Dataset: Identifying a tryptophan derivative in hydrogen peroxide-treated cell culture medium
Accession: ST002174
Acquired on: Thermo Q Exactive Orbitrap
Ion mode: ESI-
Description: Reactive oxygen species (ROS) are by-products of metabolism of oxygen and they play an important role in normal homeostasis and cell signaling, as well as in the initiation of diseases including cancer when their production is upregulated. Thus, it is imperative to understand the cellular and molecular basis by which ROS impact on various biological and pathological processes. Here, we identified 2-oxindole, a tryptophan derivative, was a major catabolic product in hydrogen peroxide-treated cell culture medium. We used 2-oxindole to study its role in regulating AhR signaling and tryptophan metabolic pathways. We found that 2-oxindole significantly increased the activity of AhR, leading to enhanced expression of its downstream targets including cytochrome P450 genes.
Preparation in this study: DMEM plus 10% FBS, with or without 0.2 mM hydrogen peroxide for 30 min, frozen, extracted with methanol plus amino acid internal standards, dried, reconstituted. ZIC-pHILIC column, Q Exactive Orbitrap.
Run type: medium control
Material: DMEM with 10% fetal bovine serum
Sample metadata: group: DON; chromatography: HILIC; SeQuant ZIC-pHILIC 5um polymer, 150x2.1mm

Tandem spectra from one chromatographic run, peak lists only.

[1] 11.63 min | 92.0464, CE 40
           peak_mz relative abundance
=====================================
           50.4227                689
           51.3087               1000
           57.3039                695
           63.0650                725
           75.9889                865
           79.6910                832

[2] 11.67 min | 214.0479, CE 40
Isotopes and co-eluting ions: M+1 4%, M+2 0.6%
           peak_mz relative abundance
=====================================
           78.9579               1000
           99.0086                 46
          100.1134                 46
          140.0107                694
          152.9949                207
          214.0482                783

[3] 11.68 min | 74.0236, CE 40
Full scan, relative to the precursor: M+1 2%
           peak_mz relative abundance
=====================================
           52.3624                842
           74.0234               1000

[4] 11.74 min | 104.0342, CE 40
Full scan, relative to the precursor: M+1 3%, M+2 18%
           peak_mz relative abundance
=====================================
           54.0407                 92
           65.9395                 99
           72.0079                486
           74.0236               1000
          104.0343                270

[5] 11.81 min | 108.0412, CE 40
           peak_mz relative abundance
=====================================
           74.9385                111
           75.0114                241
           77.0273               1000
          108.0412                302

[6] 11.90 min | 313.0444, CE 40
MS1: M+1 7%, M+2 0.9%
           peak_mz relative abundance
=====================================
           50.1102                156
           55.8805                154
           70.7686                174
           88.3864                183
          120.1746                158
          217.1298               1000
          294.6832                178
          304.2292                164

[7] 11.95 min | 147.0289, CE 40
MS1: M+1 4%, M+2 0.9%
           peak_mz relative abundance
=====================================
           85.0283                523
          103.0382                359
          129.0180               1000
          142.1771                332

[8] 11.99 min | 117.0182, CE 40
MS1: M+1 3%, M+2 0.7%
           peak_mz relative abundance
=====================================
           51.3084                141
           51.5441                118
           53.2776                105
           56.8024                122
           66.1692                141
           73.0283               1000
           85.5528                112
           88.0402                126
           98.9019                126
          100.5636                157

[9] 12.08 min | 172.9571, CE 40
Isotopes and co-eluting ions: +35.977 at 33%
           peak_mz relative abundance
=====================================
           76.9692                 69
          132.9669                 59
          154.9465               1000
          172.9573                162

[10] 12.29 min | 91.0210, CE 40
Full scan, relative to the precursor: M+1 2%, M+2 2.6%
           peak_mz relative abundance
=====================================
           59.9663                202
           64.9541                108
           74.9896               1000
           91.0211                122

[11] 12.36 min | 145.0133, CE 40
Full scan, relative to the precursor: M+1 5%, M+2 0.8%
           peak_mz relative abundance
=====================================
           51.3089                931
           59.4393               1000
           80.3589                805

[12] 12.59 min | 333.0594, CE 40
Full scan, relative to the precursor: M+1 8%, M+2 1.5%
           peak_mz relative abundance
=====================================
           67.4958                235
           70.6479                209
           76.4044                200
           94.4247                232
          100.5650                218
          133.8850                236
          216.8199                646
          216.8466               1000

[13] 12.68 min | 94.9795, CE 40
           peak_mz relative abundance
=====================================
           60.1460                186
           69.8381                171
           78.2939                204
           78.9579               1000
           78.9657                311
           89.1410                140

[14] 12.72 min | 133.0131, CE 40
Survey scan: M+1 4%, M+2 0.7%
           peak_mz relative abundance
=====================================
           71.0127                731
           72.9919                254
          115.0026               1000
          133.0139                214

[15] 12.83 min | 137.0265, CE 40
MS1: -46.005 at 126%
           peak_mz relative abundance
=====================================
           74.0229                784
          105.1248                286
          119.0160               1000
          133.8900                300

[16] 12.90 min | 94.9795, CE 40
           peak_mz relative abundance
=====================================
           76.9689               1000
           94.9795                484

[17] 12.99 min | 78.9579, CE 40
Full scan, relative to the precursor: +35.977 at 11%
           peak_mz relative abundance
=====================================
           57.6571                 60
           78.9579               1000

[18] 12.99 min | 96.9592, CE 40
           peak_mz relative abundance
=====================================
           78.9579               1000
           96.9589                154

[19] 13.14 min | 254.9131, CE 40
           peak_mz relative abundance
=====================================
           51.8973                284
           59.0411                257
          133.8858                263
          186.9969                259
          218.2550               1000

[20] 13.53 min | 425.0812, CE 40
           peak_mz relative abundance
=====================================
           73.9915                 97
          133.8876                107
          152.0511                 96
          187.0013                110
          215.8144               1000
          274.7044                 92
          279.3219                107
          314.3551                112
          367.9845                100

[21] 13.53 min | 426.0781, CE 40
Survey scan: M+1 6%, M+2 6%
           peak_mz relative abundance
=====================================
           82.9751                105
          150.8744                105
          157.1317                140
          186.9735                109
          186.9978                177
          215.8136               1000
          226.2700                168
          256.9988                104
          327.0584                141

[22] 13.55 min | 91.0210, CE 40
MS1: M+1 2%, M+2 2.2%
           peak_mz relative abundance
=====================================
           59.9662                253
           74.9895               1000
           91.0214                196

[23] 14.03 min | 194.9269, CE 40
           peak_mz relative abundance
=====================================
           96.9590               1000
          119.0308                114
          129.7115                104

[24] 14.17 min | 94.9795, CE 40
           peak_mz relative abundance
=====================================
           64.4708                 20
           73.3987                 24
           76.9688               1000
           84.6697                 20
           94.9795                472

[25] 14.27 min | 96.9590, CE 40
           peak_mz relative abundance
=====================================
           72.7913                 21
           78.9579                253
           79.9562                135
           96.9589               1000

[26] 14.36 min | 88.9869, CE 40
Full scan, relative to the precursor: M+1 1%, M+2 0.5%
           peak_mz relative abundance
=====================================
           60.9919               1000
           68.9390                605

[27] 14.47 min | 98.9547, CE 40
           peak_mz relative abundance
=====================================
           56.4321                 46
           56.6057                 42
           69.8375                 44
           81.9520                181
           98.9549               1000

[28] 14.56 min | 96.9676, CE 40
           peak_mz relative abundance
=====================================
           72.7878                 71
           72.7920                145
           78.9579                 73
           79.9562               1000

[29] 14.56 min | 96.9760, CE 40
           peak_mz relative abundance
=====================================
           72.0651                 43
           78.9579                 82
           79.9562               1000

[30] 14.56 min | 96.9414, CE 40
           peak_mz relative abundance
=====================================
           78.9578                 78
           79.9562               1000

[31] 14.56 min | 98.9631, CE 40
           peak_mz relative abundance
=====================================
           57.0712                 49
           81.9520                754
           81.9604                128
           98.9631               1000

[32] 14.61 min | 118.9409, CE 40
           peak_mz relative abundance
=====================================
           56.9710                108
           95.9511                822
          114.9330                126
          118.9411               1000

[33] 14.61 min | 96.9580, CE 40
           peak_mz relative abundance
=====================================
           72.7926                 21
           78.9579                 18
           79.9562                158
           96.9589               1000

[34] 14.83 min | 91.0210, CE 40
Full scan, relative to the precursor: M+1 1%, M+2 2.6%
           peak_mz relative abundance
=====================================
           54.7210                 98
           59.9661                304
           69.8623                 96
           74.9896               1000
           91.0209                161

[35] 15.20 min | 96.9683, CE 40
           peak_mz relative abundance
=====================================
           51.8480                 26
           53.3456                 26
           78.9579               1000
           79.9562                276

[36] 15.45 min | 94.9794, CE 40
           peak_mz relative abundance
=====================================
           70.6271                 20
           76.9688               1000
           94.9794                496

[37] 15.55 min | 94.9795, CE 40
           peak_mz relative abundance
=====================================
           56.1215                 40
           65.9166                 34
           73.7080                 36
           74.8425                 34
           78.9579               1000
           79.9562                241

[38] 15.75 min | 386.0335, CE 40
           peak_mz relative abundance
=====================================
           60.9352                127
          132.8974                140
          142.1240                124
          200.8150                149
          216.2018               1000

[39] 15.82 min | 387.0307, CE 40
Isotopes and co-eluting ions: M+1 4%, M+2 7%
           peak_mz relative abundance
=====================================
          151.9450                109
          187.0054                163
          216.1857               1000
          224.1358                 96
          353.3872                105

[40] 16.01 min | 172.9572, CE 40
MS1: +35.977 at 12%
           peak_mz relative abundance
=====================================
          115.8943                 65
          154.9464               1000
          157.1354                 75
          172.9573                264

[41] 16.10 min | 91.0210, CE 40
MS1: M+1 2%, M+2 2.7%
           peak_mz relative abundance
=====================================
           59.9661                193
           68.9128                 75
           70.9532                 66
           74.9896               1000
           75.9611                101
           91.0208                 92

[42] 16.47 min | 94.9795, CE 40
           peak_mz relative abundance
=====================================
           78.9579               1000
           79.9561                178
           83.3186                 46

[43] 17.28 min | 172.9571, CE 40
           peak_mz relative abundance
=====================================
           71.9370                 52
           76.9690                 69
          154.9464               1000
          172.9563                154

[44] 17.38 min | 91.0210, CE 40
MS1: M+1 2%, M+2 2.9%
           peak_mz relative abundance
=====================================
           59.9662                150
           74.9896               1000
           75.9608                101
           91.0207                110

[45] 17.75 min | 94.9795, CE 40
           peak_mz relative abundance
=====================================
           78.9579               1000
           79.9562                186
           88.3876                 71

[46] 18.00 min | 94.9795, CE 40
           peak_mz relative abundance
=====================================
           52.4982                 20
           63.5875                 20
           76.9689               1000
           94.9795                494

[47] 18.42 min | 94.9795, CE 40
           peak_mz relative abundance
=====================================
           66.2014                 76
           78.2955                 77
           78.9579               1000
           78.9656                158
           79.9563                177
           88.3866                122

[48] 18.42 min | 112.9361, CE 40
           peak_mz relative abundance
=====================================
           50.9445                119
           68.9942                133
           79.9562                306
           89.0428                114
          112.9362               1000

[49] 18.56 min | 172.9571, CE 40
           peak_mz relative abundance
=====================================
           64.0739                 51
           71.0628                 56
           76.9688                 74
          154.9463               1000
          154.9727                 48
          172.9571                181

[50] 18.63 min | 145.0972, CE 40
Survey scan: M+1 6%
           peak_mz relative abundance
=====================================
           50.9893                173
           54.6653                197
           84.7452                192
           85.5062                217
           88.3877                209
          133.8819                198
          145.0973               1000

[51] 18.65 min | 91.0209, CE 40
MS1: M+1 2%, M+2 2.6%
           peak_mz relative abundance
=====================================
           59.9661                157
           60.0590                 58
           74.9896               1000
           75.9611                 88
           91.0209                102

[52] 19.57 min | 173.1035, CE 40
           peak_mz relative abundance
=====================================
           76.9676                 58
          131.0814               1000
          154.9467                163
          173.1035                125

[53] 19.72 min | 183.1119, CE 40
           peak_mz relative abundance
=====================================
           55.5910                 93
           99.7001                112
          138.0923               1000
          146.3901                 96

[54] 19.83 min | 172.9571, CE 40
           peak_mz relative abundance
=====================================
           64.0017                 36
           71.9099                 42
           76.9689                 68
          131.0815                151
          154.9464               1000
          172.9568                141

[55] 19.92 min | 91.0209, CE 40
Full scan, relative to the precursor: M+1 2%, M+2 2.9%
           peak_mz relative abundance
=====================================
           51.3097                 91
           55.5496                 78
           59.4108                 76
           59.9662                236
           72.5929                 94
           74.9896               1000
           75.9612                 81
           82.4823                 84
           85.2722                 74

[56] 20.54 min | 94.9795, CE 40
           peak_mz relative abundance
=====================================
           76.9689               1000
           94.9795                485

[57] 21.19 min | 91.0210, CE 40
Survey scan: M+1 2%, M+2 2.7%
           peak_mz relative abundance
=====================================
           59.9660                166
           74.9896               1000
           75.9613                 89
           91.0210                127

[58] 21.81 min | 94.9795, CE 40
           peak_mz relative abundance
=====================================
           76.9688               1000
           94.9795                531

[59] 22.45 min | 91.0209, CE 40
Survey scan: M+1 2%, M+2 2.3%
           peak_mz relative abundance
=====================================
           54.9975                 57
           59.9661                209
           74.9896               1000
           75.9613                 65
           91.0207                151

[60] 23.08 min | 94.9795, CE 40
           peak_mz relative abundance
=====================================
           76.9688               1000
           94.9795                552

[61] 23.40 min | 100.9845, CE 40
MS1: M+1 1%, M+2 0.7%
           peak_mz relative abundance
=====================================
           56.9947               1000
           61.0516                859

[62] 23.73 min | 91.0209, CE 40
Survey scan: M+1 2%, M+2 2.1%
           peak_mz relative abundance
=====================================
           59.9661                203
           62.9727                 74
           74.9896               1000
           75.9611                 80
           91.0209                166

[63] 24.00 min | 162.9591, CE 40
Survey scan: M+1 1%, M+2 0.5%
           peak_mz relative abundance
=====================================
           54.9362                 62
           56.9946               1000
           59.9839                 67
          109.0826                 69
          122.9667                191
          133.8856                 95
          140.9772                293
          162.9597                 92

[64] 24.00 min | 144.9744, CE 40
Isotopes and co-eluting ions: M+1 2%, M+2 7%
           peak_mz relative abundance
=====================================
           55.3516                817
           75.0340                956
           98.7318               1000
          109.6853                899

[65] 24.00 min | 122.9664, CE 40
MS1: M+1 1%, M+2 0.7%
           peak_mz relative abundance
=====================================
           51.2920                224
           56.9948               1000
           57.4888                245
           58.2947                197
           59.9841                611
           69.8398                203
           71.1820                205
           81.1567                198
          115.4443                259
          117.2400                207

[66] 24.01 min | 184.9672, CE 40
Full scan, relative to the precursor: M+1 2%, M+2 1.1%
           peak_mz relative abundance
=====================================
           55.2587                891
           76.0920                966
           92.0659                977
           98.7490                852
           99.2062                899
          127.6855               1000

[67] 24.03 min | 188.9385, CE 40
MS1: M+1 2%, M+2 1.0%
           peak_mz relative abundance
=====================================
           56.9946                857
           59.9840                669
          109.9556                 98
          117.0878                115
          148.0466                 85
          175.9364                 90
          186.9996                125
          188.9388               1000

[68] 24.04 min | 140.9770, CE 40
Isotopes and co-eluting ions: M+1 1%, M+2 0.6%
           peak_mz relative abundance
=====================================
           54.8080                708
           74.9925               1000
           75.6568                702
           80.4864                729

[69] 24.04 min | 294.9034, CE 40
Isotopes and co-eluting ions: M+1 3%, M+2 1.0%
           peak_mz relative abundance
=====================================
           52.9799                634
          133.8828               1000
          157.1302                994
          174.0605                719
          222.1638                833
          244.9536                964

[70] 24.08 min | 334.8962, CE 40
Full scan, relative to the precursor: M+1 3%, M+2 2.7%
           peak_mz relative abundance
=====================================
          128.8491                145
          187.0030                156
          216.0652               1000
          216.0916                475
          334.8961                190

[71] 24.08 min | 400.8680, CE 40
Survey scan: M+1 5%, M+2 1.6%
           peak_mz relative abundance
=====================================
          157.1301                383
          216.1673                263
          279.3513                357
          312.9142                297
          400.8672               1000

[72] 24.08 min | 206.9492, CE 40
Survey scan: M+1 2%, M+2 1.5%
           peak_mz relative abundance
=====================================
           56.1090                373
          115.4440                456
          188.9390               1000
          206.9482                563

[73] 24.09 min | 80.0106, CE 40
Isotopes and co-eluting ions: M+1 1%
           peak_mz relative abundance
=====================================
           51.3614                916
           56.4538                832
           64.9182                887
           69.6033               1000

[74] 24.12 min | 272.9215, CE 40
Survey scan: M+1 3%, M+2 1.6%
           peak_mz relative abundance
=====================================
           82.1148                792
           97.9842                783
          157.1265               1000
          186.8881                720
          233.8794                745
